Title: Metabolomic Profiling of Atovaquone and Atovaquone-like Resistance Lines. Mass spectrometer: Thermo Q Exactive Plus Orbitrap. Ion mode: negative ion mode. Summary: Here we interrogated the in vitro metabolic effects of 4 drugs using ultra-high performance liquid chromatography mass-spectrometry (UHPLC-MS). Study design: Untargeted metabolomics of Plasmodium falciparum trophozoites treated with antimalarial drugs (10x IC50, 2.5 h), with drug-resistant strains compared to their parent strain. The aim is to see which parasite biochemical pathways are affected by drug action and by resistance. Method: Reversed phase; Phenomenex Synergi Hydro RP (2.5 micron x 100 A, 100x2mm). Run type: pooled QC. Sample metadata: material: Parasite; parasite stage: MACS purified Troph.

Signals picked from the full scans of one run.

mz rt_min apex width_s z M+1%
327.038 12.55 2.1e5 27 1 11
234.135 12.55 1.8e5 31 - -
236.023 12.55 1.6e5 7 - -
259.203 12.55 1.5e5 12 - -
216.160 12.55 1.4e5 29 - -
156.991 12.55 1.1e5 43 - -
246.038 12.55 9.6e4 28 - -
259.130 12.56 3.2e5 6 1 11
191.073 12.56 1.4e5 12 - -
259.005 12.56 1.1e5 7 - -
244.192 12.59 3.7e5 24 - -
175.097 12.59 1.1e5 26 - -
135.045 12.59 1.1e5 28 - -
147.066 12.60 4.3e5 18 1 7
157.051 12.60 2.2e5 14 - -
174.041 12.60 2.0e5 7 - -
262.070 12.63 1.0e5 6 - -
343.076 12.64 4.5e5 7 1 12
365.058 12.64 9.9e4 6 - -
283.055 12.65 1.4e5 7 - -
359.041 12.65 1.2e5 5 - -
161.045 12.67 2.8e5 13 - -
131.035 12.67 2.5e5 11 - -
128.035 12.67 9.4e4 51 - -
228.124 12.68 1.0e5 14 - -
313.066 12.68 9.1e4 6 - -
292.096 12.69 1.0e5 10 - -
159.066 12.70 6.6e5 22 - -
173.045 12.70 4.5e5 8 1 8
150.056 12.70 4.3e5 27 - -
112.040 12.70 2.0e5 10 - -
191.093 12.70 1.9e5 13 - -
257.078 12.70 1.8e5 5 - -
201.026 12.70 1.4e5 31 - -
236.971 12.70 1.3e5 94 - -
199.059 12.70 1.3e5 20 - -
186.077 12.70 1.3e5 13 - -
183.027 12.70 1.1e5 30 - -
372.171 12.70 1.1e5 26 - -
296.184 12.71 5.3e5 28 1 14
234.976 12.71 3.9e5 96 - -
227.090 12.71 3.8e5 11 1 10
243.062 12.71 3.2e5 7 1 9
202.109 12.71 2.9e5 18 1 10
273.066 12.71 1.7e5 27 1 13
238.085 12.71 1.5e5 11 - -
280.132 12.71 1.5e5 11 - -
213.075 12.71 1.4e5 28 - -
279.083 12.71 1.1e5 27 - -
310.169 12.71 9.5e4 28 - -
146.090 12.75 3.6e5 13 - -
262.129 12.75 1.4e5 22 - -
160.935 12.75 1.2e5 12 - -
242.982 12.77 1.6e5 4 - -
211.023 12.77 1.4e5 3 - -
248.999 12.77 1.3e5 4 - -
188.093 12.77 9.6e4 22 - -
166.996 12.78 6.6e5 5 1 5
227.017 12.78 1.6e5 5 - -
313.018 12.78 9.3e4 4 - -
244.939 12.79 1.2e5 4 - -
293.114 12.80 1.1e5 7 - -
275.034 12.82 1.2e5 5 - -
376.136 12.83 4.7e5 8 1 18
928.212 12.83 1.0e5 8 2 86
917.221 12.84 7.3e5 6 2 85
306.568 12.84 1.6e5 8 - -
332.110 12.85 1.3e5 8 1 14
417.199 12.86 4.1e5 6 1 16
844.360 12.86 2.3e5 10 1 37
316.060 12.86 1.8e5 11 - -
630.118 12.86 1.2e5 9 2 45
324.042 12.86 1.1e5 11 - -
349.027 12.87 1.8e5 8 1 13
649.091 12.87 1.7e5 12 - -
290.197 12.87 1.5e5 31 1 16
175.061 12.87 1.3e5 43 - -
316.115 12.90 3.6e5 7 1 16
246.062 12.90 3.5e5 6 1 9
158.082 12.90 3.2e5 14 1 7
200.056 12.90 3.2e5 6 1 7
144.965 12.90 2.4e5 5 - -
281.112 12.91 1.8e5 8 1 12
175.025 12.92 3.1e5 7 1 9
259.094 12.92 1.1e5 7 - -
391.136 12.92 1.1e5 6 - -
358.055 12.95 1.5e5 7 1 15
230.067 12.96 1.3e5 6 - -
189.077 12.97 3.5e5 9 1 7
296.184 12.97 3.2e5 20 1 14
117.056 12.97 2.6e5 36 - -
160.935 12.97 2.4e5 37 - -
228.051 12.97 1.6e5 5 - -
127.040 12.97 9.6e4 27 - -
275.089 12.98 6.0e5 6 1 11
286.239 12.98 2.4e5 9 1 18
154.087 12.99 4.8e5 16 1 9
203.093 12.99 1.2e5 26 - -
189.040 13.00 2.3e5 13 - -
408.108 13.00 2.2e5 7 1 18
316.151 13.00 2.0e5 7 1 15
468.246 13.01 1.8e5 7 1 23
376.043 13.01 1.7e5 6 - -
171.066 13.02 4.8e5 10 1 9
373.173 13.02 2.0e5 7 1 19
130.051 13.04 1.9e5 10 - -
147.030 13.04 1.9e5 10 - -
364.082 13.05 4.2e5 6 1 14
310.200 13.05 1.5e5 12 1 17
290.214 13.05 1.2e5 13 1 18
470.226 13.05 9.3e4 6 - -
197.080 13.06 3.3e5 24 - -
251.051 13.06 2.9e5 25 - -
194.095 13.06 2.2e5 27 - -
232.119 13.06 1.8e5 31 - -
155.033 13.06 1.6e5 25 - -
273.066 13.06 1.5e5 25 - -
387.323 13.06 1.5e5 12 1 28
265.083 13.07 6.3e5 6 1 13
127.001 13.07 4.3e5 28 - -
244.155 13.07 2.8e5 19 - -
185.043 13.07 2.7e5 28 - -
304.177 13.07 1.8e5 18 - -
240.124 13.07 1.0e5 30 - -
473.135 13.08 2.3e5 7 1 19
204.124 13.08 1.7e5 30 - -
223.020 13.10 4.8e5 25 - -
299.006 13.10 3.3e5 26 - -
151.061 13.10 2.3e5 151 - -
168.067 13.10 2.1e5 30 1 11
280.132 13.10 1.5e5 15 1 15
274.166 13.11 5.0e5 44 - -
129.092 13.11 2.5e5 9 - -
327.038 13.11 1.8e5 25 1 13
266.213 13.11 1.3e5 11 - -
165.056 13.11 1.0e5 9 - -
128.018 13.14 5.5e5 7 1 6
242.213 13.15 3.4e5 13 1 16
202.987 13.15 2.1e5 43 - -
250.121 13.15 1.1e5 24 - -
413.204 13.15 1.0e5 6 - -
181.098 13.16 1.0e5 19 - -
141.056 13.17 4.3e5 12 1 8
149.009 13.19 1.0e5 8 - -
157.051 13.20 2.4e5 9 1 9
175.097 13.21 1.8e5 24 - -
417.163 13.22 3.5e5 8 - -
270.171 13.22 1.0e5 11 - -
259.057 13.22 9.7e4 7 - -
273.073 13.23 9.7e4 7 - -
231.015 13.24 6.7e5 5 1 10
197.007 13.24 5.6e5 6 1 6
252.997 13.25 1.7e5 5 - -
272.993 13.25 1.3e5 6 - -
643.117 13.26 1.0e5 6 - -
115.921 13.27 5.7e5 99 - -
296.999 13.27 4.8e5 8 1 7
139.040 13.27 3.9e5 8 1 10
219.124 13.27 3.1e5 49 - -
141.056 13.27 2.5e5 4 - -
201.040 13.27 2.4e5 7 - -
186.077 13.27 2.3e5 7 - -
386.016 13.27 2.2e5 7 - -
228.051 13.27 2.1e5 7 - -
217.016 13.27 1.1e5 10 - -
272.223 13.28 1.4e5 16 - -
215.056 13.28 1.1e5 11 - -
444.128 13.28 9.4e4 7 - -
443.125 13.31 5.8e5 6 - -
429.021 13.33 2.4e5 8 - -
247.074 13.33 1.4e5 5 - -
516.231 13.33 1.2e5 5 1 27
248.077 13.34 3.6e5 6 1 10
246.017 13.34 3.0e5 11 1 9
435.119 13.34 2.4e5 6 1 15
142.051 13.34 1.7e5 7 - -
213.075 13.34 1.7e5 8 - -
231.179 13.34 1.6e5 19 - -
626.052 13.34 9.2e4 4 - -
587.030 13.37 6.2e5 6 1 15
138.971 13.37 5.4e5 6 - -
273.002 13.37 1.5e5 6 - -
248.023 13.38 3.6e5 6 1 12
370.055 13.38 1.3e5 6 - -
461.010 13.39 1.3e5 5 - -
432.055 13.39 9.9e4 5 - -
274.981 13.40 7.3e5 5 1 6
206.968 13.40 4.2e5 7 - -
751.042 13.40 2.4e5 5 1 25
232.984 13.40 1.7e5 5 - -
905.044 13.40 1.4e5 5 1 34
377.013 13.40 9.1e4 4 - -
284.911 13.41 6.4e5 5 1 10
360.971 13.41 4.6e5 9 - -
212.978 13.41 4.1e5 6 - -
524.982 13.41 3.8e5 5 1 13
129.056 13.41 3.3e5 11 1 6
210.982 13.41 3.2e5 6 - -
297.918 13.41 3.1e5 8 - -
282.953 13.41 2.6e5 6 - -
628.056 13.41 2.3e5 6 1 19
177.040 13.41 2.1e5 7 - -
388.029 13.41 1.4e5 4 - -
792.068 13.41 1.2e5 4 1 18
211.981 13.41 1.0e5 6 - -
302.533 13.41 9.6e4 6 - -
678.985 13.42 1.5e5 5 1 17
285.019 13.42 9.5e4 7 - -
437.168 13.43 5.9e5 7 1 22
333.111 13.43 2.9e5 7 1 17
161.009 13.43 1.7e5 7 - -
168.981 13.43 1.4e5 6 - -
182.997 13.43 1.2e5 6 - -
159.066 13.44 5.5e5 37 1 8
186.113 13.44 2.3e5 17 1 12
418.039 13.44 1.0e5 4 - -
343.140 13.44 9.9e4 7 - -
308.978 13.45 5.3e5 8 1 7
112.040 13.45 1.1e5 9 - -
928.061 13.45 9.6e4 5 1 31
619.996 13.47 1.1e5 7 - -
423.152 13.47 9.2e4 7 - -
214.036 13.48 2.3e5 5 - -
198.077 13.48 1.5e5 8 - -
125.061 13.48 1.4e5 8 - -
169.050 13.48 1.1e5 11 - -
380.016 13.49 1.6e5 7 - -
620.020 13.49 1.4e5 6 1 19
367.018 13.49 1.1e5 5 - -
390.116 13.49 1.0e5 8 - -
175.025 13.50 1.8e5 7 - -
241.012 13.50 1.2e5 8 - -
173.909 13.50 9.8e4 15 - -
764.051 13.51 3.1e5 8 1 25
259.057 13.51 2.3e5 5 - -
160.893 13.51 2.0e5 13 - -
159.894 13.51 1.9e5 13 - -
156.895 13.51 1.7e5 13 - -
164.889 13.51 1.6e5 16 - -
161.894 13.51 1.2e5 12 - -
158.893 13.51 1.1e5 12 - -
162.888 13.51 1.1e5 16 - -
164.895 13.51 1.1e5 13 - -
302.045 13.51 9.5e4 9 - -
198.905 13.51 9.3e4 12 - -
202.903 13.51 9.2e4 13 - -
158.890 13.51 9.1e4 16 - -
289.068 13.52 4.8e5 7 1 11
250.973 13.52 3.6e5 7 - -
454.231 13.52 3.4e5 7 - -
162.893 13.52 2.7e5 13 - -
176.909 13.52 1.4e5 15 - -
174.908 13.52 1.2e5 12 - -
188.093 13.52 1.0e5 14 - -
161.890 13.52 1.0e5 17 - -
198.992 13.53 2.8e5 10 - -
588.075 13.55 5.5e5 5 1 15
129.092 13.55 5.4e5 8 1 8
204.904 13.55 1.5e5 14 - -
224.129 13.55 1.1e5 8 - -
201.904 13.55 1.0e5 14 - -
468.068 13.55 9.8e4 5 - -
320.052 13.56 6.9e5 5 1 11
630.274 13.56 3.1e5 5 1 29
169.087 13.56 2.1e5 7 1 10
597.147 13.56 1.8e5 5 1 21
197.043 13.56 1.4e5 6 - -
268.044 13.56 1.2e5 5 - -
173.009 13.57 7.2e5 7 1 7
219.562 13.57 6.9e5 3 2 16
228.051 13.57 6.8e5 7 1 8
136.077 13.57 3.4e5 17 1 11
416.060 13.57 2.4e5 5 1 15
200.056 13.57 9.3e4 7 - -
424.977 13.58 1.1e5 5 - -
205.072 13.58 9.8e4 11 - -
545.139 13.59 1.5e5 5 1 29
418.006 13.59 1.0e5 5 - -
493.131 13.60 1.6e5 5 1 17
345.987 13.60 9.6e4 6 - -
274.054 13.61 1.1e5 7 - -
566.123 13.61 1.1e5 8 - -
418.019 13.61 9.3e4 4 - -
266.958 13.62 4.1e5 4 - -
840.036 13.62 1.7e5 5 1 24
538.100 13.62 1.0e5 5 - -
210.992 13.62 9.9e4 7 - -
500.963 13.63 5.1e5 5 1 10
282.953 13.63 3.1e5 7 - -
414.044 13.63 3.1e5 5 1 13
178.963 13.63 6.4e5 9 - -
202.108 13.63 5.1e5 9 1 8
140.967 13.63 4.1e5 7 - -
436.956 13.63 4.1e5 7 - -
348.185 13.63 4.0e5 7 1 15
203.056 13.63 3.3e5 16 - -
254.949 13.63 2.8e5 8 - -
539.984 13.63 2.7e5 6 - -
120.994 13.63 2.4e5 6 - -
165.019 13.63 2.4e5 7 - -
332.190 13.63 1.2e5 8 - -
139.971 13.63 1.0e5 7 - -
304.087 13.63 9.7e4 8 - -
314.877 13.64 2.6e5 5 - -
196.885 13.64 2.4e5 7 - -
292.895 13.64 2.2e5 5 - -
401.051 13.64 1.7e5 7 - -
195.927 13.64 1.7e5 5 - -
142.963 13.64 1.5e5 6 - -
259.839 13.64 1.3e5 7 - -
176.917 13.64 9.3e4 5 - -
176.926 13.66 2.1e5 6 - -
479.040 13.66 1.0e5 5 - -
256.970 13.66 9.8e4 6 - -
381.072 13.67 7.2e5 7 1 10
141.056 13.67 4.0e5 10 1 8
194.967 13.67 1.7e5 7 - -
334.958 13.67 1.5e5 7 - -
337.104 13.67 1.4e5 7 - -
145.014 13.67 1.3e5 8 - -
218.905 13.67 1.1e5 7 - -
153.056 13.67 1.0e5 49 - -
273.073 13.68 2.0e5 10 - -
229.002 13.68 9.7e4 9 - -
284.223 13.69 1.2e5 13 1 21
402.046 13.70 4.0e5 5 1 9
266.900 13.70 1.3e5 8 - -
299.234 13.71 4.6e5 34 - -
208.062 13.71 4.3e5 6 1 10
558.065 13.71 3.9e5 7 1 19
317.099 13.71 3.5e5 7 1 14
415.067 13.71 1.6e5 5 1 17
200.986 13.71 1.4e5 7 - -
200.945 13.71 1.3e5 13 - -
411.083 13.72 1.9e5 5 - -
334.072 13.72 1.1e5 7 - -
171.066 13.73 7.3e5 8 1 8
191.092 13.73 3.5e5 9 - -
279.106 13.73 9.7e4 12 - -
174.113 13.74 1.8e5 26 - -
215.093 13.74 1.8e5 13 - -
156.067 13.75 3.3e5 7 - -
276.199 13.75 2.9e5 11 1 14
199.098 13.75 1.9e5 8 1 12
163.040 13.75 1.5e5 7 - -
296.184 13.76 4.2e5 8 1 15
373.307 13.76 2.6e5 21 - -
138.056 13.76 1.3e5 7 - -
168.981 13.77 1.7e5 7 - -
255.085 13.78 1.2e5 11 - -
327.038 13.78 9.7e4 8 - -
185.082 13.79 3.5e5 60 - -
237.074 13.79 2.3e5 8 - -
251.051 13.80 1.4e5 8 - -
289.068 13.81 4.2e5 6 1 11
153.015 13.82 1.1e5 46 - -
189.094 13.83 2.8e5 32 - -
290.197 13.83 1.6e5 19 1 21
363.120 13.83 1.4e5 7 - -
287.089 13.83 9.7e4 7 - -
298.970 13.85 4.5e5 6 1 5
374.956 13.85 2.6e5 6 - -
304.213 13.85 2.3e5 10 1 17
274.057 13.85 2.2e5 6 1 11
554.984 13.85 2.0e5 5 - -
313.129 13.85 9.3e4 6 - -
196.976 13.86 4.7e5 5 - -
138.985 13.86 3.9e5 6 - -
313.163 13.86 2.5e5 8 - -
115.076 13.86 1.2e5 8 - -
170.991 13.86 1.1e5 5 - -
726.000 13.86 9.1e4 6 - -
853.052 13.87 6.7e5 5 1 22
523.990 13.87 4.8e5 8 1 10
427.020 13.87 2.5e5 8 - -
401.051 13.87 2.1e5 5 - -
190.093 13.87 1.1e5 9 - -
191.090 13.88 4.5e5 9 - -
291.181 13.88 4.2e5 6 1 18
260.150 13.88 3.4e5 26 - -
875.034 13.88 1.2e5 5 1 27
448.004 13.89 6.6e5 8 1 10
285.073 13.89 9.4e4 7 - -
508.025 13.90 2.1e5 8 1 15
273.109 13.90 1.4e5 6 - -
248.023 13.91 3.3e5 6 1 12
161.045 13.92 1.6e5 9 - -
242.960 13.92 9.7e4 6 - -
855.365 13.92 9.5e4 8 1 35
401.016 13.93 4.3e5 7 1 11
200.129 13.93 2.5e5 17 1 10
213.075 13.93 1.5e5 33 - -
355.260 13.94 6.8e5 10 1 19
378.098 13.95 4.6e5 5 1 14
444.069 13.97 1.5e5 7 - -
415.355 13.98 5.0e5 10 1 24
664.118 13.98 3.5e5 6 1 21
306.048 13.98 3.0e5 2 - -
391.310 13.98 1.7e5 12 1 22
199.061 13.98 1.2e5 10 - -
